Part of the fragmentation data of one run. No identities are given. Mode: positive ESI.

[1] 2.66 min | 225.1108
100.0742 5
107.0862 6
109.0632 13
130.0746 5
134.0450 6
136.0777 5
149.1004 5
166.1084 5
167.1106 10
206.1519 6
207.1012 8
207.1384 6
210.0830 10
225.1116 100

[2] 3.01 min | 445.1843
81.0687 9
89.0616 8
95.0841 7
97.0649 12
151.1103 8
233.0793 11
243.1563 10
251.1501 9
257.1087 11
261.1092 12
263.0819 10
442.2893 8
443.2111 9
445.1844 100

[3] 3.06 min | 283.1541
97.0658 15
100.0487 17
109.1018 14
147.0786 14
155.1099 17
165.0670 19
165.0970 14
183.1033 26
205.1222 15
249.1892 20
251.1326 16
253.0884 22
267.1948 17
283.1530 100

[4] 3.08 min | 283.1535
95.0899 11
97.0667 9
125.0624 9
133.1004 18
135.0800 9
139.0768 9
159.1160 9
182.1234 9
207.1007 9
227.1293 9
249.1556 9
253.0820 13
267.1218 10
283.1518 100

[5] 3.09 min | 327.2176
85.0666 66
93.0702 57
95.0497 56
99.0435 77
107.0875 88
109.0639 51
109.0998 100
123.0786 74
127.0794 62
129.0699 67
165.0744 53
291.1974 66
325.1634 54
325.1989 97

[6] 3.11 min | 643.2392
89.0608 7
127.0378 4
133.0850 13
137.0584 4
151.0403 100
152.0432 11
160.9935 6
169.0514 13
179.0028 9
267.0580 4
295.0799 7
313.0943 13
314.0930 6
331.1570 4

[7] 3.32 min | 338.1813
81.0711 94
85.0257 83
93.0593 100
97.0652 69
103.0541 63
107.0846 91
121.1011 56
130.0656 57
138.0549 58
162.1150 83
176.0667 84
306.1797 93
336.1767 67
336.2226 70

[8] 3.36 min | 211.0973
86.0967 11
94.0770 6
96.0521 5
105.0333 43
133.1002 9
148.9757 6
149.0611 100
150.0665 9
166.1757 5
175.1117 7
187.9307 6
195.1324 5
200.1021 6
202.1074 7

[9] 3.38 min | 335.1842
85.0276 24
130.0677 7
132.1058 5
136.0753 6
149.0604 6
150.0325 6
150.0638 10
159.1190 5
187.0562 6
236.1422 7
326.1802 6
333.0883 10
333.2064 14
335.1872 100

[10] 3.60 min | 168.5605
77.0386 18
105.0337 100
106.0375 11
110.9778 14
115.0100 6
123.0829 6
125.9667 8
130.9974 6
143.0667 6
146.9873 7
148.0491 6
157.0550 8
160.9945 12
166.0613 20

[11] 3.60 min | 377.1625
93.0696 3
105.0340 5
107.0881 3
160.9925 11
179.0016 6
197.0105 14
197.0852 5
206.0869 8
215.0253 5
258.1021 100
259.1031 8
277.0758 4
375.1763 3

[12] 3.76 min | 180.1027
97.9706 3
105.0353 5
120.0441 40
128.9531 3
132.9968 3
136.0488 4
136.1142 3
137.0475 76
138.0487 3
139.9651 3
150.0573 3
152.0700 36
165.0827 10
180.1045 100

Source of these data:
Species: Homo sapiens
MS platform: maXis
Material: stool
Recent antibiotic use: Never
Extract: ethanol extraction
Clinical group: rotavirus vaccine responder
Data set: CMI - UVA Fecal Metabolomics 10.11.2018
Repository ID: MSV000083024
